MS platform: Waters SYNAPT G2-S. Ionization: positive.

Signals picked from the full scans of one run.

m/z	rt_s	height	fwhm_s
196.097	84	7.0e3	5
136.062	84	5.2e3	6
210.076	84	5.0e3	5
136.039	84	3.7e3	3
167.071	84	2.8e3	7
198.112	84	2.6e3	6
144.048	84	2.5e3	5
216.086	84	2.2e3	4
174.092	84	2.2e3	9
168.102	84	2.1e3	6
382.112	84	1.8e3	6
278.068	84	1.4e3	6
138.055	84	1.4e3	26
206.081	84	1.2e3	6
259.129	84	1.0e3	5
148.076	84	9.5e2	12
372.189	84	9.0e2	7
107.050	84	6.9e2	10
300.119	84	6.9e2	5
271.130	84	6.7e2	6
240.134	84	5.7e2	8
268.165	85	6.6e3	4
598.281	85	6.0e3	5
118.087	85	5.5e3	8
194.103	85	5.0e3	6
354.129	85	5.0e3	3
511.251	85	4.9e3	4
230.102	85	4.7e3	4
272.113	85	3.9e3	4
553.261	85	3.7e3	4
170.081	85	3.6e3	6
284.160	85	2.2e3	9
198.124	85	2.1e3	8
190.052	85	1.8e3	10
270.095	85	1.2e3	8
400.125	85	1.0e3	8
241.130	85	1.0e3	8
174.057	85	8.8e2	7
287.124	85	8.5e2	10
258.098	85	7.3e2	9
327.116	85	5.0e2	12
163.087	86	7.5e3	3
279.099	86	7.3e3	5
194.067	86	6.8e3	4
212.092	86	6.6e3	4
150.058	86	4.4e3	4
213.088	86	3.5e3	5
247.108	86	3.0e3	3
215.139	86	2.4e3	8
336.119	86	2.3e3	4
141.055	86	1.3e3	6
345.128	86	1.2e3	9
256.093	86	1.0e3	8
171.066	87	8.7e3	3
189.124	87	8.3e3	4
178.050	87	8.2e3	4
311.074	87	8.0e3	5
182.081	87	7.7e3	8
290.150	87	7.6e3	6
160.042	87	6.1e3	3
289.049	87	5.1e3	3
180.102	87	4.7e3	4
122.060	87	4.4e3	3
243.044	87	4.0e3	14
296.160	87	4.0e3	5
384.184	87	3.4e3	5
307.060	87	3.3e3	13
188.035	87	3.1e3	4
245.096	87	2.4e3	3
139.039	87	2.0e3	9
111.044	87	1.8e3	5
214.017	87	1.5e3	13
261.088	87	1.4e3	4
324.190	87	1.4e3	4
271.038	87	1.3e3	13
186.021	87	1.1e3	15
261.144	88	7.6e3	4
156.102	88	7.2e3	4
292.118	88	6.2e3	4
328.139	88	5.4e3	3
311.160	88	4.4e3	4
178.087	88	4.1e3	5
204.068	88	3.2e3	4
315.155	88	3.1e3	5
222.079	88	2.9e3	5
264.123	88	2.7e3	6
322.177	88	2.3e3	3
200.092	88	2.2e3	13
312.157	88	2.0e3	5
408.185	88	1.9e3	5
101.060	88	1.8e3	11
221.128	88	1.8e3	19
241.118	88	1.7e3	10
214.108	88	1.6e3	8
328.150	88	1.2e3	12
182.117	88	1.2e3	12
418.170	88	1.1e3	7
286.128	88	8.9e2	9
233.093	88	8.7e2	14
205.051	88	7.1e2	8
209.092	89	8.2e3	5
375.224	89	7.3e3	4
194.117	89	4.6e3	4
256.118	89	4.4e3	5
126.055	89	4.4e3	8
323.160	89	4.2e3	5
190.087	89	4.2e3	5
283.110	89	3.8e3	4
200.128	89	2.4e3	8
224.092	89	2.2e3	12
282.097	89	2.0e3	10
308.116	89	6.8e2	12
196.097	90	7.0e3	4
313.140	90	6.2e3	5
183.065	90	6.0e3	5
225.124	90	6.0e3	6
165.055	90	5.4e3	7
142.086	90	5.1e3	4
124.076	90	5.0e3	4
309.143	90	4.8e3	4
340.187	90	4.7e3	4
112.076	90	4.6e3	4
136.076	90	4.4e3	5
199.144	90	4.2e3	3
138.092	90	3.4e3	6
159.029	90	3.1e3	10
122.025	90	2.9e3	5
390.138	90	2.4e3	6
326.171	90	2.1e3	5
294.181	90	2.1e3	8
130.087	90	1.8e3	7
338.171	90	1.7e3	7
298.175	90	1.4e3	9
303.104	90	1.2e3	7
113.060	90	1.1e3	7
404.150	90	1.1e3	6
179.118	90	9.9e2	8
353.136	90	8.3e2	7
326.121	90	8.0e2	8
324.155	90	7.7e2	9
134.097	90	7.7e2	6
304.165	91	5.6e3	3
301.139	91	5.1e3	3
170.081	91	5.1e3	5
183.076	91	4.1e3	4
272.124	91	4.0e3	4
193.098	91	2.3e3	10
137.071	91	1.8e3	6
302.160	91	1.7e3	6
317.127	91	1.6e3	7
249.124	91	1.5e3	12
165.103	91	1.5e3	14
240.086	91	1.5e3	10
299.108	91	1.2e3	4
275.070	91	9.7e2	6
330.165	91	9.6e2	11
167.082	92	8.5e3	6
198.113	92	8.2e3	5
336.156	92	6.2e3	3
185.129	92	5.7e3	6
154.086	92	5.2e3	4
216.088	92	4.5e3	5
282.181	92	3.5e3	3
207.113	92	3.0e3	7
295.127	92	2.8e3	6
167.118	92	2.6e3	3
295.165	92	2.3e3	6
194.081	92	1.8e3	25
238.107	92	1.7e3	11
153.055	92	1.6e3	8
139.087	92	1.6e3	10
356.135	92	1.5e3	6
148.113	92	1.3e3	4
294.136	92	1.2e3	12
228.068	92	1.2e3	8
320.160	92	1.1e3	8
151.087	93	6.0e3	5
152.107	93	4.2e3	3
136.040	93	4.1e3	5
327.069	93	3.7e3	4
327.166	93	3.7e3	6
364.139	93	3.4e3	3
175.123	93	2.8e3	4
239.139	93	2.5e3	9
331.148	93	2.3e3	4
169.050	93	1.4e3	5
149.108	93	8.2e2	13
154.098	94	5.0e3	5
197.093	94	4.7e3	9
263.139	94	4.2e3	5
315.155	94	3.5e3	4
151.123	94	3.1e3	5
174.092	94	3.1e3	5
179.082	94	3.0e3	5
266.103	94	2.3e3	4
176.107	94	2.2e3	6
292.165	94	2.1e3	6
227.091	94	2.1e3	7
153.066	94	2.0e3	9
218.047	94	1.4e3	6
292.085	94	1.3e3	6
321.145	94	1.2e3	10
166.050	94	1.2e3	10
242.150	94	9.9e2	8
195.113	95	6.3e3	7
140.107	95	5.4e3	5
224.128	95	5.1e3	4
245.150	95	4.8e3	4
349.139	95	2.3e3	5
174.057	95	2.3e3	4
193.134	95	2.0e3	5
196.061	95	1.9e3	5
299.172	95	1.9e3	5
163.041	95	1.8e3	9
333.147	95	1.3e3	13
222.112	95	1.3e3	19
296.196	95	1.3e3	10
257.149	95	1.2e3	9
181.050	95	1.1e3	5
250.072	95	1.1e3	10
228.122	95	8.7e2	6
132.102	96	8.0e3	6
269.150	96	7.2e3	9
286.140	96	5.4e3	6
251.102	96	4.0e3	6
244.129	96	3.9e3	6
240.134	96	3.6e3	8
186.113	96	3.2e3	7
177.055	96	2.6e3	6
171.114	96	2.4e3	10
303.137	96	2.3e3	6
195.065	96	2.0e3	6
164.107	96	1.8e3	8
292.123	96	1.5e3	6
306.145	96	1.5e3	18
126.022	96	1.1e3	13
212.128	96	9.6e2	4
252.124	96	8.0e2	14
327.156	96	6.6e2	8
116.071	97	8.6e3	7
206.118	97	7.2e3	5
179.071	97	5.8e3	6
255.134	97	4.8e3	5
198.124	97	4.7e3	7
205.097	97	4.6e3	5
195.077	97	3.7e3	8
366.115	97	3.4e3	6
223.144	97	2.6e3	10
267.098	97	2.4e3	6
164.037	97	2.2e3	9
197.081	97	2.0e3	9
170.062	97	1.7e3	8
180.113	97	1.5e3	6
339.155	97	1.2e3	14
145.063	97	9.6e2	7
363.155	97	8.2e2	8
324.155	97	6.9e2	8
207.065	99	6.8e3	6
313.139	99	5.9e3	5
198.076	99	5.0e3	5
140.071	99	4.1e3	5
226.069	99	3.4e3	5
219.114	99	3.1e3	6
277.118	99	3.1e3	8
318.166	99	3.0e3	6
250.144	99	2.9e3	8
123.044	99	2.6e3	6
114.066	99	2.6e3	23
187.109	99	1.9e3	6
162.091	99	1.9e3	5
301.175	99	1.8e3	12
203.081	99	1.7e3	6
211.144	99	1.6e3	9
202.086	99	1.4e3	5
125.060	99	1.2e3	6
253.118	99	9.8e2	8
404.154	99	9.6e2	6
252.086	99	9.3e2	16
373.157	99	8.1e2	5
229.097	99	7.9e2	6
232.063	99	5.0e2	10
355.187	99	5.0e2	7
417.118	100	5.1e3	3
155.070	100	4.9e3	5
287.160	100	4.8e3	6
178.086	100	4.4e3	5
247.107	100	4.4e3	6
176.071	100	2.5e3	5
241.154	100	2.3e3	6
245.092	100	1.9e3	5
328.155	100	1.5e3	17
359.132	100	1.3e3	6
279.091	100	1.3e3	8
158.060	100	1.3e3	6
217.096	100	1.1e3	5
232.097	100	1.1e3	8
228.135	100	9.2e2	16
322.130	100	8.3e2	10
325.176	100	7.3e2	24
237.074	100	7.0e2	8
148.041	100	7.0e2	9
152.071	101	4.6e3	4
110.060	101	3.1e3	7
198.112	101	3.0e3	4
353.170	101	2.2e3	3
191.118	101	1.9e3	4
155.118	101	1.7e3	6
309.180	101	8.9e2	8
139.076	101	6.4e2	20
447.092	102	8.0e3	3
271.060	102	7.5e3	5
244.154	102	5.4e3	7
245.160	102	5.2e3	4
231.171	102	3.1e3	8
623.123	102	3.0e3	4
183.113	102	3.0e3	4
211.108	102	3.0e3	14
262.110	102	2.4e3	8
310.145	102	2.2e3	6
284.148	102	1.8e3	9
283.114	102	1.7e3	6
494.205	102	1.4e3	4
252.159	102	1.1e3	6
166.087	103	6.2e3	9
316.175	103	6.1e3	3
360.128	103	5.0e3	3
144.066	103	3.3e3	4
220.063	103	3.3e3	5
270.145	103	2.9e3	4
318.173	103	1.6e3	5
401.181	103	1.2e3	8
159.029	104	8.5e3	5
343.150	104	8.5e3	7
223.097	104	6.9e3	4
133.086	104	5.2e3	5
181.086	104	5.1e3	4
241.106	104	4.2e3	4
208.060	104	3.7e3	4
401.238	104	3.5e3	4
214.144	104	3.0e3	10
177.112	104	2.4e3	15
360.201	104	1.0e3	7
258.133	104	6.9e2	5
120.081	105	6.1e3	16
285.126	105	4.6e3	4
234.113	105	4.2e3	5
272.094	105	4.2e3	3
164.036	105	3.1e3	4
273.076	105	2.7e3	4
317.120	105	2.5e3	5
167.071	105	2.1e3	11
223.108	105	1.9e3	29
223.060	105	1.5e3	6
254.150	105	1.1e3	8
193.123	105	1.0e3	7
225.160	105	1.0e3	9
212.128	105	1.0e3	18
191.070	105	9.9e2	18
335.161	105	9.3e2	9
276.089	105	8.5e2	5
449.106	105	8.4e2	6
161.061	105	5.6e2	4
177.055	106	4.9e3	4
107.049	106	4.7e3	5
146.060	106	4.1e3	5
202.107	106	3.0e3	4
149.060	106	2.5e3	5
274.111	106	2.3e3	11
249.123	106	2.2e3	7
195.065	106	2.0e3	6
192.066	106	1.8e3	7
303.135	106	1.7e3	9
189.052	106	1.4e3	4
129.068	106	1.4e3	7
209.081	106	1.1e3	6
127.076	106	1.1e3	6
213.111	106	1.1e3	13
257.083	106	1.1e3	7
141.091	106	8.6e2	7
103.054	106	7.6e2	12
183.101	106	5.4e2	10
332.134	107	7.7e3	6
153.055	107	7.6e3	4
283.165	107	7.4e3	4
137.060	107	6.5e3	4
311.167	107	4.7e3	3
417.118	107	4.4e3	4
186.058	107	4.2e3	6
131.086	107	3.9e3	7
130.050	107	3.9e3	18
211.144	107	3.8e3	4
156.102	107	3.8e3	4
445.263	107	3.3e3	4
154.062	107	2.8e3	7
128.107	107	2.2e3	6
462.289	107	2.1e3	3
237.160	107	2.0e3	5
125.060	107	1.9e3	4
189.103	107	1.2e3	6
240.084	107	1.0e3	7
